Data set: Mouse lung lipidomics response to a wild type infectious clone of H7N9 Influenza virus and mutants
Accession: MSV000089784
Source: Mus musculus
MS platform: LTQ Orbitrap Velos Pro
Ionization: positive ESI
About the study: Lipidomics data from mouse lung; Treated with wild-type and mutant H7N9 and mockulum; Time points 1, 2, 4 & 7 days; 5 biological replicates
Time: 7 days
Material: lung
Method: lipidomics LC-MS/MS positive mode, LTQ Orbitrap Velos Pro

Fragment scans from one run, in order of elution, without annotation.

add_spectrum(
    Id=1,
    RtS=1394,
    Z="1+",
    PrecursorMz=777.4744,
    mz_array=np.array([321.189,377.197,463.397,508.359,528.220,584.313,591.681,592.584,640.320,696.383,714.585,717.596,719.593,759.470]),
    intensity_array=np.array([7.9,10.9,6.2,5.2,4.0,6.3,5.5,21.7,13.7,100.0,5.2,4.3,4.0,17.0])
)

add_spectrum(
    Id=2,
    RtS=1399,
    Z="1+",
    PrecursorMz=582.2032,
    mz_array=np.array([355.063,371.083,519.270,525.321,526.231,537.527,564.504]),
    intensity_array=np.array([5.0,100.0,23.5,6.4,16.6,9.0,8.1])
)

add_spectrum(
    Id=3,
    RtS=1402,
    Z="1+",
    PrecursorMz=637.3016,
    mz_array=np.array([165.030,184.072,241.061,297.123,337.021,353.186,393.084,469.114,525.171,525.239,581.230,581.306]),
    intensity_array=np.array([8.8,7.8,4.0,7.4,9.7,62.8,20.9,5.9,44.5,8.6,100.0,28.1])
)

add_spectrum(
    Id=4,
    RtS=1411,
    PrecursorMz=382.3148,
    mz_array=np.array([103.025,175.049,294.216,321.206,322.274,323.261,326.247,337.243,339.227,341.230,346.316,364.250,365.335]),
    intensity_array=np.array([100.0,51.9,4.4,4.8,30.1,5.6,4.1,34.7,5.5,16.7,10.2,68.8,16.6])
)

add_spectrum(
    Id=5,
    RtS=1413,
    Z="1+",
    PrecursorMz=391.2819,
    mz_array=np.array([113.060,148.967,166.923,260.959,279.089,373.240]),
    intensity_array=np.array([31.5,89.7,19.7,22.6,100.0,12.8])
)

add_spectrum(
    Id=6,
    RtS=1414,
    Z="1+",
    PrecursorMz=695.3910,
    mz_array=np.array([100.112,146.981,184.072,234.263,353.185,506.348,581.275,637.338,695.383]),
    intensity_array=np.array([6.6,4.2,24.0,4.2,18.2,5.3,38.0,100.0,13.2])
)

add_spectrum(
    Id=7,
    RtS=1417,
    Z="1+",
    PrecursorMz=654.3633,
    mz_array=np.array([469.450,513.497,555.476,569.276,591.517,594.471,596.458,609.483,636.464,637.383]),
    intensity_array=np.array([11.3,6.1,4.9,6.0,15.9,5.4,4.2,8.9,25.2,100.0])
)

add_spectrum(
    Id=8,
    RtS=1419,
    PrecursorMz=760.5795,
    mz_array=np.array([184.032,281.090,282.049,283.058,429.068,431.179,505.200,575.520,742.570,743.567]),
    intensity_array=np.array([100.0,12.9,4.9,5.3,5.0,5.6,15.2,32.1,14.8,6.1])
)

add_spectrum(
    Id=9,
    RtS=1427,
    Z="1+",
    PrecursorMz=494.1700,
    mz_array=np.array([183.983,293.187,364.190,405.229,431.373,434.298,445.245,448.368,449.349,458.463,459.417,475.396,476.357,477.441]),
    intensity_array=np.array([13.7,7.8,7.5,6.8,36.7,9.7,9.7,8.8,100.0,6.9,9.2,30.3,79.0,11.8])
)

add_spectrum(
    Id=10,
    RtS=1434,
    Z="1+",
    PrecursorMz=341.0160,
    mz_array=np.array([209.113,229.149,267.134,281.313,283.302,285.253,295.243,296.207,297.204,299.253,305.251,323.357,324.818,325.964]),
    intensity_array=np.array([16.0,14.8,24.6,100.0,14.4,28.3,11.0,23.5,11.6,38.0,10.8,66.6,93.4,42.5])
)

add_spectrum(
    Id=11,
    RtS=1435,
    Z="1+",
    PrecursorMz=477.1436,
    mz_array=np.array([296.187,341.363,369.239,370.241,414.369,416.802,417.429,419.494,431.514,433.318,441.452,444.163,459.361,460.194]),
    intensity_array=np.array([7.4,12.5,6.0,21.5,6.9,15.7,14.8,6.1,7.2,7.1,5.9,13.7,98.2,100.0])
)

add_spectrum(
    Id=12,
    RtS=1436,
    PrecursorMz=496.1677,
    mz_array=np.array([104.063,184.065,355.388,433.414,451.401,478.375,479.336]),
    intensity_array=np.array([5.2,18.6,8.4,5.5,8.6,100.0,13.0])
)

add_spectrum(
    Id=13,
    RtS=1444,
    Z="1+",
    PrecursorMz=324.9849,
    mz_array=np.array([151.087,211.166,265.203,267.166,279.315,280.178,281.316,282.273,283.336,289.189,293.276,306.314,307.249,308.221]),
    intensity_array=np.array([5.9,6.1,11.6,12.3,11.5,7.4,9.9,6.6,7.4,26.2,9.5,20.8,100.0,8.1])
)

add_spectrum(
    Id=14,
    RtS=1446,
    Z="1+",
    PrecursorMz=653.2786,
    mz_array=np.array([99.026,329.096,409.061,485.093,541.154,597.216,653.278]),
    intensity_array=np.array([4.2,18.7,16.4,4.8,64.3,100.0,38.0])
)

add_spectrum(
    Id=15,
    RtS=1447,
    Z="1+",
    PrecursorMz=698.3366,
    mz_array=np.array([184.072,329.096,409.060,541.154,597.216,653.278]),
    intensity_array=np.array([12.9,11.1,5.1,36.3,100.0,77.1])
)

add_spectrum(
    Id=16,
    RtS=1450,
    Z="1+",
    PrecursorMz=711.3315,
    mz_array=np.array([511.346,516.966,526.549,570.447,613.541,629.465,635.465,651.452,666.459,667.495,675.568,679.512,693.613,702.503]),
    intensity_array=np.array([35.2,34.8,43.9,50.6,100.0,39.2,38.4,64.8,43.1,42.8,39.5,41.5,54.2,37.2])
)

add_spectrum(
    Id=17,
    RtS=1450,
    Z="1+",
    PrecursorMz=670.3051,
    mz_array=np.array([123.114,129.150,148.005,170.116,191.995,192.056,369.180,463.177,506.434,567.361,583.350,595.996,596.371,597.212]),
    intensity_array=np.array([6.3,6.5,6.3,11.4,15.2,49.6,7.0,6.0,6.5,7.1,100.0,7.0,6.8,6.3])
)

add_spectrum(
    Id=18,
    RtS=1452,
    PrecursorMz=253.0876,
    mz_array=np.array([59.037,123.133,151.064,165.133,168.939,177.059,193.113,195.116,197.160,207.231,210.988,217.209,225.176,235.183]),
    intensity_array=np.array([28.5,4.1,6.3,4.5,4.6,4.6,18.3,43.6,5.3,13.0,61.0,23.8,8.8,100.0])
)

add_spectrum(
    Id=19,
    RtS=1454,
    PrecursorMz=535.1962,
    mz_array=np.array([341.275,433.428,437.387,461.326,473.382,474.510,475.507,477.070,489.357,490.196,499.533,516.477,517.444,518.332]),
    intensity_array=np.array([7.8,9.6,8.1,23.0,12.6,13.6,24.5,11.4,8.4,18.2,14.8,31.6,100.0,15.0])
)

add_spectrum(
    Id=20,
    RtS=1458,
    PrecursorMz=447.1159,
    mz_array=np.array([141.121,289.159,307.275,429.403,430.329,431.109]),
    intensity_array=np.array([13.1,13.4,8.0,12.1,5.6,100.0])
)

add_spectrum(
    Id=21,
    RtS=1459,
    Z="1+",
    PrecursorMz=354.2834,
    mz_array=np.array([103.067,175.082,267.023,309.267,336.399,337.231]),
    intensity_array=np.array([100.0,78.3,5.6,4.2,12.9,35.0])
)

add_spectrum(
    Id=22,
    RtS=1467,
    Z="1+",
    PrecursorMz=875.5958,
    mz_array=np.array([672.728,689.602,690.742,747.562,761.490,787.622,788.638,790.664,816.643,817.687,839.545,843.578,857.621,858.712]),
    intensity_array=np.array([8.5,21.4,100.0,8.1,10.2,8.2,12.2,8.2,15.6,67.1,25.0,13.9,89.7,17.2])
)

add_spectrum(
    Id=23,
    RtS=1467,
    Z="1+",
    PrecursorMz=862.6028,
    mz_array=np.array([120.965,184.072,207.997,655.560,677.542,775.525]),
    intensity_array=np.array([14.4,71.8,100.0,17.8,17.9,16.9])
)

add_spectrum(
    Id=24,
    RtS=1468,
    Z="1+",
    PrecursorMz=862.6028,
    mz_array=np.array([208.007,655.702,677.616,761.556,764.723,775.552,803.511,816.713,817.565,826.548,830.742,844.677]),
    intensity_array=np.array([6.9,9.7,34.8,12.8,5.1,26.6,4.3,5.9,100.0,4.0,6.2,27.3])
)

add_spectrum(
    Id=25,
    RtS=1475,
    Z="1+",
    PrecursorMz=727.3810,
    mz_array=np.array([369.127,370.235,607.661,629.609,653.448,654.358,655.049,667.474,668.676,669.371,709.517]),
    intensity_array=np.array([7.0,6.5,5.2,18.7,15.6,70.6,4.0,7.2,9.3,100.0,8.9])
)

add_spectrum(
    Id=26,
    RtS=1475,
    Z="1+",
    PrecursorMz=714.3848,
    mz_array=np.array([184.072,283.108,313.118,369.181,557.202,613.265,669.327]),
    intensity_array=np.array([84.2,4.1,11.5,55.1,31.6,100.0,92.8])
)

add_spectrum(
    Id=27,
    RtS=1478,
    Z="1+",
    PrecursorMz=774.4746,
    mz_array=np.array([184.000,390.410,534.350,589.610,633.645,653.310,676.615,700.417,715.692,716.385,718.552,755.954,756.555,757.719]),
    intensity_array=np.array([22.7,12.8,8.8,48.6,33.1,9.6,11.2,9.7,13.9,35.0,22.0,15.2,100.0,24.1])
)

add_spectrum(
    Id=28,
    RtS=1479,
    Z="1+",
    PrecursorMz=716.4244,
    mz_array=np.array([184.034,207.122,410.215,531.471,547.568,575.550,660.467,670.347,671.397,698.475,699.584,716.419]),
    intensity_array=np.array([4.2,5.6,15.9,7.7,5.4,6.1,4.6,7.7,100.0,11.3,7.5,22.8])
)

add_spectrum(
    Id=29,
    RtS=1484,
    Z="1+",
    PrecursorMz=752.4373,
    mz_array=np.array([100.112,146.979,162.796,166.875,170.791,184.072,294.150,325.725,353.187,369.180,389.306,405.817,447.167,547.477]),
    intensity_array=np.array([18.8,5.5,4.7,4.4,4.7,43.2,4.3,4.5,8.6,100.0,6.4,5.8,20.5,5.0])
)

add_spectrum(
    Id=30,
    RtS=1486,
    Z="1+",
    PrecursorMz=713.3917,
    mz_array=np.array([369.238,370.340,572.552,615.646,651.603,654.325,655.368,655.975,695.599,696.506]),
    intensity_array=np.array([4.2,7.6,6.6,17.6,5.7,20.2,100.0,9.4,25.3,4.4])
)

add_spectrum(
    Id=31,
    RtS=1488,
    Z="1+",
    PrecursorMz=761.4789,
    mz_array=np.array([184.036,185.045,282.119,283.139,505.136,506.131,548.275,575.532,576.642,660.559,698.529,716.516,743.652,744.663]),
    intensity_array=np.array([100.0,14.8,7.4,9.5,13.8,12.1,7.0,6.8,30.9,6.8,47.6,56.5,34.7,7.4])
)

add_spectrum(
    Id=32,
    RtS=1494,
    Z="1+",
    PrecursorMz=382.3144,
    mz_array=np.array([103.068,175.034,220.203,319.255,337.271,347.238,364.342,365.269]),
    intensity_array=np.array([100.0,45.7,5.8,8.3,31.0,8.8,56.3,20.2])
)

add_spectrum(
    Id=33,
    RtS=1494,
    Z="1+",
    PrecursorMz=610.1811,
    mz_array=np.array([149.044,167.054,184.072,221.083,239.093,266.998,281.050,285.008,299.060,344.975,355.068,400.983,415.034,418.993]),
    intensity_array=np.array([41.7,9.7,7.9,54.7,29.1,11.9,31.9,100.0,46.3,14.7,90.4,25.5,9.2,13.7])
)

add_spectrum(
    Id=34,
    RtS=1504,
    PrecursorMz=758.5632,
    mz_array=np.array([184.022,281.048,282.038,341.060,355.109,429.176,503.106,504.216,573.627,575.617,698.669,699.608,740.552,741.314]),
    intensity_array=np.array([100.0,46.8,7.1,6.5,11.1,31.7,43.5,8.8,6.6,4.8,6.2,20.6,19.2,5.9])
)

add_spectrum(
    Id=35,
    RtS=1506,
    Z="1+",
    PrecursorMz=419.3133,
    mz_array=np.array([127.054,148.990,265.279,275.032,293.084,331.119,356.285,359.414,361.435,363.201,374.251,383.247,401.277,402.188]),
    intensity_array=np.array([49.2,4.8,6.0,100.0,37.9,4.3,6.4,10.7,6.3,5.6,5.1,6.4,35.5,8.5])
)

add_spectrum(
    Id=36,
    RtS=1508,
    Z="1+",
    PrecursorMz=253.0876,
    mz_array=np.array([123.152,151.081,165.199,175.003,193.113,195.062,197.120,207.208,210.948,217.134,235.158,236.205]),
    intensity_array=np.array([4.7,5.1,6.3,5.2,24.2,49.3,9.1,19.2,85.5,23.4,100.0,7.0])
)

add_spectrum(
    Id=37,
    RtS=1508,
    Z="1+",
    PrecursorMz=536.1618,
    mz_array=np.array([104.106,149.044,167.054,221.083,223.062,225.042,239.094,281.050,299.060,326.964,341.015,344.974,359.026,415.034]),
    intensity_array=np.array([4.3,59.1,12.5,11.6,10.0,4.4,5.1,77.7,100.0,6.1,9.3,23.4,15.1,48.2])
)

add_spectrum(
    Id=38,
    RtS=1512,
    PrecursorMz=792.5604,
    mz_array=np.array([184.072,185.076,465.232,509.201,607.555,651.457]),
    intensity_array=np.array([100.0,5.1,10.8,10.0,9.9,5.2])
)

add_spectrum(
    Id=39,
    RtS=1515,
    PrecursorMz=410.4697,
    mz_array=np.array([123.134,195.095,217.004,281.220,295.185,347.296,350.352,351.267,365.326,367.058,368.923,374.307,392.300,393.305]),
    intensity_array=np.array([6.3,6.2,100.0,19.4,9.4,15.7,21.8,7.9,41.5,8.1,15.4,13.1,86.2,42.2])
)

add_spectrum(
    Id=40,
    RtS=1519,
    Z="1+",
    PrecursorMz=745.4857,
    mz_array=np.array([184.055,191.100,325.337,410.188,508.274,532.158,588.331,604.661,644.427,647.566,685.554,699.606,700.463,727.559]),
    intensity_array=np.array([6.4,71.6,6.3,28.5,14.5,31.2,34.1,15.1,92.1,6.5,5.4,13.7,100.0,15.8])
)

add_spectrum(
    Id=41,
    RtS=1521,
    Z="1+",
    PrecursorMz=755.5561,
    mz_array=np.array([184.023,570.472,572.591,573.654,614.678,631.652,657.647,658.598,692.566,695.449,696.556,697.564,737.528,738.561]),
    intensity_array=np.array([6.2,5.5,22.4,5.9,6.7,4.7,14.2,8.6,6.9,15.3,100.0,22.9,38.2,11.8])
)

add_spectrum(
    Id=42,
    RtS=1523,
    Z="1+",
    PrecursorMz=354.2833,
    mz_array=np.array([103.052,175.048,267.008,336.344,337.245]),
    intensity_array=np.array([100.0,71.1,5.1,10.4,33.7])
)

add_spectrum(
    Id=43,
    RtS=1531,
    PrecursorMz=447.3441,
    mz_array=np.array([85.091,99.032,141.097,149.066,289.099,307.173,343.120,387.321,429.307,430.273,431.122]),
    intensity_array=np.array([17.8,12.1,76.2,7.1,100.0,46.4,4.6,4.1,28.2,10.0,75.0])
)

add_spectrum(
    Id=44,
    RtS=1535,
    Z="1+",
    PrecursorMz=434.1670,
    mz_array=np.array([237.073,385.179,417.024]),
    intensity_array=np.array([31.6,100.0,31.2])
)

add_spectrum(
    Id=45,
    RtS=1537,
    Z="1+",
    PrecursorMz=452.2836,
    mz_array=np.array([389.203,392.197,407.210,417.345,433.344,434.367,435.313]),
    intensity_array=np.array([15.8,6.8,100.0,4.5,8.8,35.6,22.1])
)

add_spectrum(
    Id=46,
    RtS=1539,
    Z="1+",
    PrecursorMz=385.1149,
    mz_array=np.array([149.044,163.060,181.070,237.078,281.050,299.060,324.324]),
    intensity_array=np.array([14.2,100.0,29.5,4.9,17.9,23.6,25.9])
)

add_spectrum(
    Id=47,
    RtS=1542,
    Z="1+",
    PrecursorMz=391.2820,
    mz_array=np.array([113.089,148.986,166.990,261.006,279.126,373.303]),
    intensity_array=np.array([32.8,100.0,21.8,20.5,94.4,8.9])
)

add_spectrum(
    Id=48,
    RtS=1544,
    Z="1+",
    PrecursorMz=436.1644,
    mz_array=np.array([237.103,238.051,239.011,387.134,391.296,417.424,418.507,419.153]),
    intensity_array=np.array([10.8,7.5,18.5,100.0,44.2,6.7,14.3,24.5])
)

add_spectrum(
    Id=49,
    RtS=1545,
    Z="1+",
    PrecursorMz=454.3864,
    mz_array=np.array([94.992,134.971,391.263,394.296,409.188,436.286,437.268]),
    intensity_array=np.array([8.6,100.0,61.6,4.2,32.9,29.5,22.4])
)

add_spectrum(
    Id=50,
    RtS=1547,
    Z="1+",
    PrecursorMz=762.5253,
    mz_array=np.array([183.992,522.286,577.547,744.504]),
    intensity_array=np.array([15.7,5.6,100.0,11.2])
)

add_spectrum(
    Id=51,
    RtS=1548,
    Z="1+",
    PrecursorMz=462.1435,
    mz_array=np.array([319.295,337.221,399.311,417.332,443.465,444.403,445.127]),
    intensity_array=np.array([5.1,26.7,7.0,4.9,8.1,17.2,100.0])
)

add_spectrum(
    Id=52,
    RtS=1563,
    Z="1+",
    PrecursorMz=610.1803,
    mz_array=np.array([149.044,167.054,221.083,239.093,266.997,281.050,285.008,299.060,311.292,344.974,355.068,400.982,415.036,418.993]),
    intensity_array=np.array([44.6,9.9,53.7,22.5,14.2,32.2,100.0,43.0,12.3,14.4,76.3,26.0,6.0,16.2])
)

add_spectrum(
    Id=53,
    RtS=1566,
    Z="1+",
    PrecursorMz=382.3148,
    mz_array=np.array([103.054,175.080,269.232,319.245,322.399,323.284,336.350,337.289,346.371,347.333,364.269,365.230]),
    intensity_array=np.array([100.0,54.4,4.6,6.3,6.3,10.1,10.0,30.0,10.1,4.5,52.9,16.5])
)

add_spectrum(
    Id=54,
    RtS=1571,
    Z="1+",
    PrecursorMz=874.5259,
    mz_array=np.array([590.256,689.636,733.728,756.831,772.714,787.567,812.735,814.689,815.592,824.644,831.343,838.609,842.470,856.648]),
    intensity_array=np.array([12.2,100.0,6.2,7.0,6.9,41.5,6.5,9.1,11.5,9.1,9.8,14.0,10.6,99.9])
)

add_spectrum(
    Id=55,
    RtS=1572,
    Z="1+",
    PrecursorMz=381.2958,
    mz_array=np.array([123.088,227.096,269.235,307.263,321.194,323.157,325.314,335.354,339.349,345.428,353.340,363.272,364.175]),
    intensity_array=np.array([4.0,4.4,6.7,6.7,10.2,6.8,10.4,5.9,6.4,13.2,4.5,100.0,10.8])
)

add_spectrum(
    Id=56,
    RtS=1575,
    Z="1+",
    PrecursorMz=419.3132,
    mz_array=np.array([127.123,149.075,195.151,265.265,275.124,293.232,359.223,361.310,363.315,373.364,374.267,383.417,401.446,402.405]),
    intensity_array=np.array([61.6,16.5,13.0,9.6,100.0,37.2,6.5,7.2,6.9,6.0,10.5,8.7,46.0,5.9])
)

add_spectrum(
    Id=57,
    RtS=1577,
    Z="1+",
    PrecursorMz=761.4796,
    mz_array=np.array([183.981,185.008,203.102,219.088,575.809,576.489,589.550,632.310,688.453,743.620,744.428]),
    intensity_array=np.array([36.6,5.6,7.2,100.0,5.1,16.7,5.6,7.6,18.0,11.7,22.7])
)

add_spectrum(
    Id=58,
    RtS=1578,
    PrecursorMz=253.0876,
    mz_array=np.array([147.189,169.035,179.146,193.122,194.998,197.122,207.183,210.976,211.842,217.140,225.159,235.147,235.881]),
    intensity_array=np.array([5.8,10.5,4.6,14.7,63.7,10.1,14.5,84.5,5.9,26.5,4.1,100.0,9.2])
)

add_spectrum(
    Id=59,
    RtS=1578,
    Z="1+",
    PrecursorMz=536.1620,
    mz_array=np.array([149.044,167.054,221.083,223.062,225.041,239.093,281.050,299.060,326.964,341.016,344.974,359.026,415.034]),
    intensity_array=np.array([57.6,12.6,11.8,10.6,4.2,5.7,77.1,100.0,6.5,9.3,23.4,16.3,47.2])
)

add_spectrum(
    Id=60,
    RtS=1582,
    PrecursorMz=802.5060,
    mz_array=np.array([184.143,617.528,661.687,715.407,743.567,766.701,770.690,784.611,785.659]),
    intensity_array=np.array([5.3,100.0,12.8,5.6,5.4,4.7,5.6,36.4,7.4])
)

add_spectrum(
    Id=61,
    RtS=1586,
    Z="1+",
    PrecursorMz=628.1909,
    mz_array=np.array([207.081,222.995,341.271,342.263,355.150,371.065,389.004,445.116,565.502,593.154,609.628,610.670,611.374]),
    intensity_array=np.array([5.8,31.7,73.4,23.9,23.4,100.0,4.4,26.1,5.9,32.3,7.6,12.5,13.3])
)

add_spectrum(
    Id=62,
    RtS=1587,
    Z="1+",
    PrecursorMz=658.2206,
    mz_array=np.array([206.960,223.001,223.977,224.997,355.097,356.055,357.044,371.097,372.055,373.055,445.077,446.122,447.094,595.138]),
    intensity_array=np.array([8.4,26.2,9.4,14.0,22.9,15.4,35.9,59.3,35.2,100.0,13.8,12.2,45.4,33.9])
)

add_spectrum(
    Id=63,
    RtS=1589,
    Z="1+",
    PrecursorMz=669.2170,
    mz_array=np.array([483.381,484.431,500.590,571.535,587.647,590.064,595.390,608.550,609.549,611.453,613.395,623.742,650.602,651.477]),
    intensity_array=np.array([14.2,91.9,15.5,76.7,22.5,13.7,13.8,14.5,18.2,20.6,54.2,18.7,27.0,100.0])
)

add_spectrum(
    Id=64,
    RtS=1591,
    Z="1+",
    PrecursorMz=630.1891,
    mz_array=np.array([223.084,225.078,355.138,356.077,357.122,371.166,372.086,373.059,445.156,447.197,595.141,611.674,612.626,613.374]),
    intensity_array=np.array([43.2,21.7,16.6,9.3,26.8,56.0,37.0,100.0,11.3,51.6,67.0,9.4,11.6,15.4])
)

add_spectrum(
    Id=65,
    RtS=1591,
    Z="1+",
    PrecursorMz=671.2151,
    mz_array=np.array([297.199,341.357,398.326,550.387,551.454,573.538,583.457,590.628,597.404,612.193,625.355,652.511,653.720,659.421]),
    intensity_array=np.array([14.1,16.5,13.7,17.2,26.1,89.1,16.2,14.0,17.6,17.1,15.4,29.5,100.0,16.0])
)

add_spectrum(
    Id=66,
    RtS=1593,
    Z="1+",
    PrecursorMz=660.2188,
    mz_array=np.array([223.048,224.976,357.041,358.094,359.085,371.063,372.077,373.075,374.063,375.076,447.080,448.086,449.101,597.024]),
    intensity_array=np.array([16.1,30.2,33.8,20.2,23.9,23.0,27.5,100.0,55.1,69.8,27.6,23.5,37.0,55.4])
)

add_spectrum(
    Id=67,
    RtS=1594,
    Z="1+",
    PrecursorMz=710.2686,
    mz_array=np.array([184.101,371.149,525.494,598.995,605.484,612.518,615.364,625.359,647.614,652.439,665.597,666.472,674.454,692.354]),
    intensity_array=np.array([21.6,43.6,52.0,25.6,23.0,25.8,19.5,21.6,28.1,24.2,56.7,22.9,35.8,100.0])
)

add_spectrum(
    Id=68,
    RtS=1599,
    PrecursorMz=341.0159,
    mz_array=np.array([95.054,123.073,137.135,193.158,249.197,267.242,281.281,285.295,299.252,305.251,322.292,323.268,324.995,326.032]),
    intensity_array=np.array([30.6,27.7,22.0,12.7,17.1,57.4,43.4,100.0,24.6,12.5,16.2,49.4,30.0,23.9])
)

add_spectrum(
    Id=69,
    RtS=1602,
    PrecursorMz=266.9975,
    mz_array=np.array([123.121,137.162,155.126,169.121,191.126,193.168,207.143,209.094,211.063,221.219,225.212,231.140,248.236,249.170]),
    intensity_array=np.array([10.6,5.3,6.9,13.4,5.3,8.0,12.8,11.3,11.6,14.9,7.5,26.0,6.3,100.0])
)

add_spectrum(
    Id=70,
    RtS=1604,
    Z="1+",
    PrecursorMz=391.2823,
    mz_array=np.array([71.083,113.079,141.019,148.933,166.945,233.021,251.086,261.032,279.069,289.125,373.201]),
    intensity_array=np.array([18.0,48.6,8.7,97.2,17.6,20.5,7.3,54.9,100.0,4.3,7.6])
)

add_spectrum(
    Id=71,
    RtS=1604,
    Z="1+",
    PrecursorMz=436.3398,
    mz_array=np.array([97.064,98.984,100.112,109.100,149.022,251.043,436.342]),
    intensity_array=np.array([4.1,36.8,100.0,4.8,18.5,4.3,10.5])
)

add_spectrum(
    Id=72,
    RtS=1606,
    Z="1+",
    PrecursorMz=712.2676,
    mz_array=np.array([313.350,527.591,566.527,571.522,614.670,624.733,625.571,649.495,652.638,654.488,667.406,693.736,694.617,695.632]),
    intensity_array=np.array([27.2,33.6,25.8,100.0,44.8,24.9,29.3,75.6,39.0,24.4,35.2,59.8,98.7,48.2])
)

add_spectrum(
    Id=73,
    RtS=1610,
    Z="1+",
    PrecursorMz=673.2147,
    mz_array=np.array([399.302,400.214,467.465,574.616,578.196,613.450,615.195,627.566,628.456,629.514,638.542,654.601,655.489,656.533]),
    intensity_array=np.array([24.9,30.8,32.9,23.9,23.2,32.7,31.6,21.7,29.1,30.2,59.0,27.1,100.0,58.1])
)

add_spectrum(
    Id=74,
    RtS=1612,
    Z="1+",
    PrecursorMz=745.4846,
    mz_array=np.array([184.102,219.090,461.091,604.614,621.562,647.560,671.717,672.527,727.618,728.475]),
    intensity_array=np.array([5.6,100.0,6.3,4.3,5.5,8.5,6.6,10.1,23.7,46.6])
)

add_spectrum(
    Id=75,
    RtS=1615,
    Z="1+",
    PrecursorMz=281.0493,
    mz_array=np.array([137.093,151.115,165.059,169.214,193.117,207.185,221.242,223.037,235.274,237.134,239.139,245.155,263.157,264.149]),
    intensity_array=np.array([5.3,4.8,4.3,6.7,5.1,8.2,9.5,7.2,10.2,5.4,13.4,21.1,100.0,9.0])
)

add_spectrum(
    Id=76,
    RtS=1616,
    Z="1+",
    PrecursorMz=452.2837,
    mz_array=np.array([151.125,252.173,389.273,392.406,406.417,407.292,417.447,434.367,435.387,444.205]),
    intensity_array=np.array([15.7,5.1,11.6,9.8,4.4,100.0,10.8,56.3,40.1,6.7])
)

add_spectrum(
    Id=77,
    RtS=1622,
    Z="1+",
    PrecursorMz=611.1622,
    mz_array=np.array([149.044,221.083,222.083,239.094,281.050,282.049,285.008,286.008,299.060,300.060,355.068,356.068,401.981,416.033]),
    intensity_array=np.array([21.9,31.1,13.1,13.0,12.1,13.3,33.5,26.1,19.7,14.5,69.0,100.0,10.6,11.1])
)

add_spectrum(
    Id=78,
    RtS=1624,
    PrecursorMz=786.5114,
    mz_array=np.array([183.992,207.970,600.672,601.547,602.451,645.540,688.582,699.636,726.655,727.574,728.612,768.598,769.547]),
    intensity_array=np.array([33.1,4.3,4.9,100.0,4.3,14.4,8.1,4.5,4.2,5.9,5.3,27.0,9.1])
)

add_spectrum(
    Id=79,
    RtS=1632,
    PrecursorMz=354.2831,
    mz_array=np.array([103.059,175.042,266.979,309.097,336.272,337.205]),
    intensity_array=np.array([100.0,77.6,12.6,5.4,9.9,38.9])
)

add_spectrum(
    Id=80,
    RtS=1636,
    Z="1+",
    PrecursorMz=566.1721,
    mz_array=np.array([281.028,297.147,372.076,425.319,461.158,468.416,481.262,503.327,506.348,508.513,521.219,530.471,548.423,549.409]),
    intensity_array=np.array([13.3,15.5,23.3,12.3,13.3,14.5,14.9,35.5,19.8,18.9,100.0,17.3,67.9,34.2])
)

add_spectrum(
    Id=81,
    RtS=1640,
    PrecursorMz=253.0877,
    mz_array=np.array([111.104,169.002,192.993,195.064,207.133,210.977,217.191,225.159,235.112]),
    intensity_array=np.array([5.2,9.0,10.1,35.9,9.2,53.7,9.4,7.5,100.0])
)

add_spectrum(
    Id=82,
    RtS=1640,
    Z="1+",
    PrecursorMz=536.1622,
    mz_array=np.array([149.044,167.055,221.083,223.062,225.041,239.093,281.050,299.060,326.964,341.016,344.974,359.027,415.034]),
    intensity_array=np.array([59.3,11.9,11.3,10.5,4.5,5.4,77.6,100.0,6.5,10.0,21.3,15.9,45.4])
)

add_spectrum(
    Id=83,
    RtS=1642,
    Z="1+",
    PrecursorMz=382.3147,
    mz_array=np.array([100.071,103.062,175.144,311.352,322.093,323.222,337.292,338.187,341.261,346.342,347.283,364.316,365.270]),
    intensity_array=np.array([4.2,100.0,44.1,8.1,5.8,59.6,34.2,4.9,14.4,5.7,8.2,47.3,14.2])
)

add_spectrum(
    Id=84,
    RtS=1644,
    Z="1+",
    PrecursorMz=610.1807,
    mz_array=np.array([149.044,221.083,239.094,266.998,281.050,285.008,299.060,344.974,355.068,400.982,415.034,418.993]),
    intensity_array=np.array([15.9,29.2,13.2,4.7,15.7,29.2,18.1,4.4,100.0,10.2,9.2,7.1])
)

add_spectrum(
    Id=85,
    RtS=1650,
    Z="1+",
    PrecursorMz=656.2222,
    mz_array=np.array([207.035,222.958,297.024,355.001,371.050,445.082,593.257,638.478]),
    intensity_array=np.array([8.6,23.5,6.3,35.3,100.0,39.3,25.3,5.0])
)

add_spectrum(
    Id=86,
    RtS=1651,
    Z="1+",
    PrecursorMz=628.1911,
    mz_array=np.array([269.276,341.275,342.245,371.081,445.221,529.473,547.384,565.534,582.454,583.504,593.130,609.434,610.440,611.501]),
    intensity_array=np.array([6.8,100.0,29.1,17.5,6.4,13.9,14.6,16.7,7.1,7.9,10.0,12.5,24.7,13.6])
)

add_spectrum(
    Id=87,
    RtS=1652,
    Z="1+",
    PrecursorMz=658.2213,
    mz_array=np.array([223.075,225.053,267.132,355.107,357.058,371.123,372.073,373.085,392.234,446.265,447.147,595.267,640.502,641.480]),
    intensity_array=np.array([24.0,18.4,31.1,31.2,50.8,72.5,39.7,100.0,43.4,23.0,64.3,39.9,43.4,29.7])
)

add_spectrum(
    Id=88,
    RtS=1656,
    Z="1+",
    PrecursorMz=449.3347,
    mz_array=np.array([141.078,291.237,361.230,386.288,388.652,389.471,391.291,393.263,403.288,404.319,413.290,431.303,432.224,433.128]),
    intensity_array=np.array([7.7,8.4,8.5,8.0,7.3,17.8,20.2,8.2,14.4,37.2,10.7,100.0,33.1,18.2])
)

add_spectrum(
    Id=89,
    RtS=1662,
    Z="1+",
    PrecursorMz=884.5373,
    mz_array=np.array([184.072,513.229,698.279,797.500]),
    intensity_array=np.array([54.9,11.6,4.3,100.0])
)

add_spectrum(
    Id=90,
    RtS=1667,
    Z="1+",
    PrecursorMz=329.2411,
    mz_array=np.array([137.066,174.981,177.002,250.990,252.989,255.193,268.276,284.247,311.095,312.306]),
    intensity_array=np.array([4.5,14.4,6.2,67.7,100.0,11.0,28.7,11.1,40.7,6.2])
)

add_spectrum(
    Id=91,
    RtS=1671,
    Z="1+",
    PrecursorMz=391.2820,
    mz_array=np.array([113.063,148.970,166.965,260.995,279.105]),
    intensity_array=np.array([32.2,100.0,20.5,21.3,93.5])
)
